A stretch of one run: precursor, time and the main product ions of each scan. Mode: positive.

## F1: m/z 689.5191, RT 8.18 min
strong (>30%): 689.5138
medium (5-30%): 129.9853 149.0561 159.9271 184.8861 188.1096 211.1969 249.1222 274.1779 301.1832 343.1282 351.2123 352.3770 359.2548 360.0248 371.1057 393.2778 437.3140 448.1350 474.4905 484.4573 505.3458 515.6209 567.8786 583.8880 592.3394 618.8796 643.6614 645.4468 686.4368 686.5772 686.6190 687.2554 687.4283 687.4641
weak (<5%): 158.9696

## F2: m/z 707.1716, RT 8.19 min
strong (>30%): 707.1694
medium (5-30%): 52.0756 115.0857 148.0594 189.2414 223.0640 264.2639 267.0005 281.0551 285.0066 295.1108 299.0619 301.0535 343.0131 349.1304 355.0790 357.0600 359.0277 360.0286 361.0316 375.0846 382.2028 430.0925 439.2057 465.1679 495.3513 555.9706 576.7299 597.9036 643.9391 658.5106 690.5778 704.2538 705.4500 705.5137 705.6384

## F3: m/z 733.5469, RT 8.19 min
strong (>30%): 733.5418
medium (5-30%): 158.9618 172.1008 175.9577 211.0234 226.9558 227.0206 227.2006 234.0798 242.1197 258.1523 259.0164 269.1403 274.1488 313.1859 337.1598 351.2571 374.3333 395.2024 492.2068 494.3330 510.2883 511.3634 534.3398 579.3329 598.4634 674.8986 680.5670 691.4620 691.5038 699.4557 718.0054 729.5012 729.6464 730.6951 731.5023

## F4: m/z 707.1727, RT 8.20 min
strong (>30%): 707.1686
medium (5-30%): 61.0138 132.9610 167.0572 189.0989 207.0320 226.0378 229.0341 265.9553 268.9791 272.8907 282.0580 285.0141 286.0003 299.0541 301.0589 325.0028 325.9471 341.0187 343.0099 344.0013 345.0181 348.9777 357.0673 358.0624 361.0125 431.0864 438.7883 463.0152 472.6537 497.3462 569.3731 620.8909 638.6163 657.7493 705.4881

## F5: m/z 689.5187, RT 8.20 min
strong (>30%): 689.5145
medium (5-30%): 135.0044 137.1427 145.0116 159.8842 184.8833 216.9038 220.9885 223.0655 224.0882 226.9568 227.1974 240.1076 284.9929 297.2205 337.8505 369.7914 392.2086 437.2055 487.4359 498.2832 512.1239 531.6881 536.0292 552.2175 607.3816 621.4514 622.4243 630.1495 646.4663 651.8415 675.1876 685.4142 686.9426 687.4335 687.4705

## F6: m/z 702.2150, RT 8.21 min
strong (>30%): 149.0425 224.0622 226.9475 281.0479 285.0027 299.0640 300.0698 341.0206 355.0712 356.0660 359.0232 645.4030
medium (5-30%): 169.9819 171.0943 191.1324 207.0353 223.0640 225.0397 226.0404 250.8054 266.0299 266.9943 268.0040 282.0685 298.0810 325.9903 356.1227 371.0935 416.2756 453.7982 614.3865 691.2521 698.9761 699.3867 699.4858 700.0816

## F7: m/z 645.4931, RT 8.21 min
strong (>30%): 645.4866
medium (5-30%): 124.0038 135.1131 164.1145 181.0899 184.8872 190.0855 200.8983 201.0704 209.1452 296.2913 330.3167 351.4098 371.1629 373.1325 373.2710 461.3080 462.1633 502.5975 561.4272 586.0441 601.4756 603.3839 605.3967 614.0807 615.6699 628.7963 641.8846 642.4171 643.4185 643.5801 643.9285
weak (<5%): 218.0809 362.8396 391.2750 581.9030

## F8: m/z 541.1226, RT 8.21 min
strong (>30%): 541.1184
medium (5-30%): 94.0613 100.0786 108.0875 117.0863 122.1095 123.9551 130.0056 137.1403 169.8859 190.9784 197.9752 202.1443 203.1785 215.1811 223.0912 239.2202 240.8298 242.1938 269.1326 283.2656 299.2759 308.1831 319.2375 333.7911 348.7955 400.2787 435.3389 457.3396 500.3943 509.6856 537.2925 537.4678 538.3541 539.2155 539.3334

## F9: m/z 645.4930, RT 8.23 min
strong (>30%): 645.4904
medium (5-30%): 115.0770 121.0977 160.0427 213.1041 225.8822 243.2107 247.8857 268.1929 272.9201 299.1415 310.1146 329.1348 332.3780 336.8341 375.3154 378.8401 421.0319 447.2627 494.3102 496.8179 501.0636 504.3390 508.3652 524.5755 563.3810 583.8969 589.3682 603.4196 608.5051 642.4089 642.4484 643.5999
weak (<5%): 309.2110 331.0114 641.9247

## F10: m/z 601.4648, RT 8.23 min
strong (>30%): 45.0415 158.9644 180.1055 184.8940 224.8812 226.1814 232.9117 243.9407 264.2765 266.1629 267.2030 268.2679 270.0246 285.8233 289.2962 311.2899 315.1539 323.7373 340.1810 358.3684 370.3579 435.8621 479.3143 505.9627 541.0587 559.3492 567.3088 577.4749 587.4274 595.4330 596.5652 598.3798 599.3498 599.3978 599.4496 599.8754

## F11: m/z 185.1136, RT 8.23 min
strong (>30%): 98.9616 102.0473 116.9790 128.0478 132.0766 141.0602 153.0555 155.0631 156.0737 156.0823 166.0656 168.0716 169.0723 170.0711 170.0898 173.1073 182.0982
medium (5-30%): 115.0556 117.0561 128.0680 130.0600 130.9490 140.0551 158.0898 167.0854 169.0930 171.0890 172.0849 182.1197

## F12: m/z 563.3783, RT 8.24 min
strong (>30%): 563.3748
medium (5-30%): 90.9754 104.8693 107.0821 122.9665 129.9829 185.1322 186.1871 203.8968 226.9468 227.0233 236.1119 237.1130 241.1077 262.8548 278.0503 292.1705 310.3004 332.2982 339.3299 350.8055 375.1612 389.2107 426.3412 440.1274 463.2206 465.2231 502.6821 517.3163 520.3220 521.4395 523.3864 523.8510 561.3138 561.3931 561.4553

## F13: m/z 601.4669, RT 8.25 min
strong (>30%): 601.4586
medium (5-30%): 109.1038 115.1049 128.1538 152.1559 158.9671 159.1152 161.0213 179.0016 184.8834 190.1390 278.2731 332.7450 336.1154 337.1634 357.7023 378.2598 380.7062 429.2810 447.0360 452.0111 539.5005 543.4463 554.5590 559.4018 576.1039 585.0477 585.4569 588.4561 598.8871 599.4376 599.4717 599.5101 599.5468 599.8840

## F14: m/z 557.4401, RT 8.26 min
strong (>30%): 557.4371
medium (5-30%): 97.1006 163.1498 211.1304 220.2201 221.1130 223.2371 229.1939 236.1918 270.9808 284.1974 298.2132 320.8757 370.4389 373.1790 388.2420 402.4322 413.2279 419.1356 461.3853 473.3250 501.3984 512.3135 513.3907 513.4855 516.4935 518.1232 540.2219 540.5041 555.3644 555.4030 555.8440

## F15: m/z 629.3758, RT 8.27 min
strong (>30%): 629.3704
medium (5-30%): 129.9853 137.0589 158.9721 163.1498 175.0587 184.8946 185.1081 187.9487 194.1935 224.0735 239.1220 250.1883 265.0410 287.1510 293.9017 341.3719 366.8087 461.3469 471.4218 503.2943 505.2564 583.4073 586.4398 599.8568 603.0679 626.3928 626.8470 627.4064 627.5427

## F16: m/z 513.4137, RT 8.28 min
strong (>30%): 513.4112
medium (5-30%): 119.0761 122.0965 131.0859 133.0897 137.1311 146.0778 158.9696 173.9780 184.1157 184.8862 190.8768 200.0700 201.1666 219.1699 240.1448 248.8584 253.1594 259.9655 283.2320 286.1468 289.1578 295.8190 313.8026 318.8006 319.8035 337.1306 339.3194 343.3311 356.3786 358.1466 365.3198 420.7344 443.2568 453.3917 511.4127

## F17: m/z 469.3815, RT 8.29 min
strong (>30%): 111.0080 129.9876 180.1725 300.1514 469.3873
medium (5-30%): 121.0628 140.0670 149.1877 152.9155 200.8675 203.0879 209.1570 213.1306 215.1664 217.0946 224.0973 229.1909 233.1642 238.1166 277.1288 277.6957 285.1545 295.1826 312.1899 333.1990 404.1989 406.9807 411.2600 447.8739 466.2848 467.2178 467.2777 467.3010 467.3708

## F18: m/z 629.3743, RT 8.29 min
strong (>30%): 629.3679
medium (5-30%): 95.0891 124.9410 158.9701 175.0270 207.1584 213.0085 216.7604 252.8839 295.0869 298.8700 299.0593 304.1853 307.2721 310.1150 331.0952 346.6618 348.8999 368.2319 371.9804 373.3136 398.1119 419.1885 429.0996 488.2936 496.8408 573.5748 585.4136 603.0098 613.1346 624.9996 627.0363 627.3653 627.3989 627.4323 627.5647

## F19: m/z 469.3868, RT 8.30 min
strong (>30%): 469.3862
medium (5-30%): 97.0987 103.9543 119.0869 158.9520 164.1555 184.8915 197.9782 204.0960 211.1101 217.0946 228.9108 238.8573 271.1938 273.1507 273.2461 288.2785 310.2587 312.2426 334.7739 375.4316 378.7361 383.2229 385.1657 399.3041 409.6833 410.2999 423.4044 453.4298 467.3641 467.4449 467.6911

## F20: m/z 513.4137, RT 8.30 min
strong (>30%): 513.4113
medium (5-30%): 137.1288 147.1164 150.1860 163.8955 167.1037 175.1508 177.1240 184.8942 187.1473 196.0952 240.9010 242.1538 274.8111 281.0956 281.1590 284.7983 287.1408 289.8012 295.1211 307.1884 336.7929 343.8844 359.1341 378.2365 388.2341 426.6953 431.3123 466.1558 467.3856 472.0355 492.5822 500.7213 510.4502 510.4817 511.3271

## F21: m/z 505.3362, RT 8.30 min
strong (>30%): 331.2075 371.1594 503.3445 505.3307
medium (5-30%): 133.1035 170.1715 172.1087 178.0337 180.1031 184.8908 186.8860 187.1473 195.0570 208.2053 218.0899 224.1092 230.0776 248.7987 252.8808 256.2595 264.2672 305.2032 327.2243 372.1877 393.3173 397.2903 403.9789 413.2481 429.2851 441.3062 460.1677 501.6614 502.3387 502.3749 502.4255 503.4328

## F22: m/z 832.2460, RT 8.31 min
strong (>30%): 149.0459 225.0417 239.0891 239.0976 240.0977 267.0027 281.0472 299.0606 355.0689 356.0771 489.0768
medium (5-30%): 167.0531 185.1081 221.0852 222.0875 268.9872 285.0118 286.0424 326.9582 328.9655 341.0594 344.9741 346.9709 354.8847 397.2268 403.9589 415.0369 422.7985 472.7752 478.9708 535.3940 614.7473 635.4119 719.4728 829.7918 830.0613

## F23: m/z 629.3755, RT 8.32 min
strong (>30%): 629.3719
medium (5-30%): 109.0977 128.1629 173.0842 184.1077 190.9127 205.1496 207.0411 223.0529 240.1481 270.0775 301.2560 320.0921 341.3759 344.8044 357.1381 359.8779 387.2390 393.2269 436.1291 441.1980 467.2914 497.3383 498.0709 498.2708 534.3358 576.3577 581.4000 625.3834 626.4052 626.4490 626.6382 626.8525 626.9173 627.3534 627.4257

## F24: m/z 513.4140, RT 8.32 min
strong (>30%): 513.4172
medium (5-30%): 107.0905 109.1164 121.0958 124.0152 152.1511 161.0796 176.0847 188.0607 189.1568 229.1460 249.1476 251.1685 259.2410 273.9805 284.8456 288.1774 306.2267 307.8029 307.8588 318.8009 319.8180 348.7887 356.2661 357.2661 377.6643 379.7829 387.2312 390.2489 451.0938 452.6973 459.2550 465.4647 494.3158 511.3414 511.5035

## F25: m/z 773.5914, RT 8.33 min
strong (>30%): 203.1456 219.1749 220.1771 456.4910 511.3640 771.5132
medium (5-30%): 108.0794 129.9900 130.1648 163.1143 178.9991 183.0399 219.9575 233.1674 265.9590 305.1896 349.2089 352.9007 415.2618 447.2890 510.3419 510.3706 524.8411 533.3563 593.9493 611.3919 612.4110 629.4114 635.1367 647.4091 662.2500 748.9171 756.5345 771.1939 771.4745 771.5545

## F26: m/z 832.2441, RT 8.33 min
strong (>30%): 149.0404 151.0533 167.0533 193.1937 207.0270 221.0867 225.0466 226.9587 227.0478 239.1015 266.9958 268.0028 269.9892 278.1306 281.0527 283.0560 285.0069 299.0631 326.9626 341.0065 345.9880 355.0716 356.0685 357.0730 359.0265 360.0339 361.0266 389.2548 402.3088 402.9798 415.0415 416.0180 430.0735 430.1008 829.0417 830.0480

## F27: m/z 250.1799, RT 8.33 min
strong (>30%): 58.9821 95.0815 120.0839 127.0882 138.0955 144.0882 162.0586 190.1572 218.1064 222.1354 223.1332 233.1036 235.1313 248.2323
medium (5-30%): 136.0821 155.0866 219.1053 236.1461

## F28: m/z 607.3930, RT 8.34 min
strong (>30%): 221.0886 281.0494 299.0713 307.1094 326.9785 327.0826 383.1398 439.2016 495.2689 605.4122
medium (5-30%): 100.9528 131.9123 133.0118 145.0910 145.1749 186.1252 225.0371 240.3055 267.0038 285.0051 290.1880 294.1650 328.0825 340.7916 344.9671 355.0652 400.9846 440.2026 496.2675 497.2668 528.3627 538.8126 559.4260 604.4435 605.7017 607.3988

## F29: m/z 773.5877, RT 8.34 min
strong (>30%): 219.1737 220.1823 266.9997 773.5869
medium (5-30%): 117.0822 147.1142 151.1561 163.1119 180.0018 199.0104 221.1789 247.1192 255.1587 257.0889 265.9656 273.1807 276.9834 308.1837 319.8075 333.2031 341.1701 399.2490 411.8379 438.2933 445.2920 474.3221 511.3541 538.3461 623.0962 629.4417 654.9310 686.0098 699.4777 716.5192 769.7689 770.5019

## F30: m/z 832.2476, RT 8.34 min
strong (>30%): 115.0709 160.1212 167.0473 175.0852 221.1054 225.0492 227.1578 239.0970 240.9786 241.1046 243.9382 263.1686 266.9921 281.0489 299.0593 300.0642 302.0789 343.9919 344.7454 345.9855 355.0714 356.0628 357.0782 358.0680 359.0435 387.2549 402.0056 429.0837 639.4277
medium (5-30%): 44.9562 171.1546 220.1790 223.0709 284.9431 341.0082 415.2944

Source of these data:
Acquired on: maXis
Study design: A library of known pharmacologically active compounds was pooled by plate row and analysed by LC-MS/MS to build reference spectra for a spectral library. Each run holds a pool of compounds from one library stock plate, with no biological comparison.
This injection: dose: 10 µM; extract: methanol; run type: standard
Project: NIH Pharmacologically Active Library
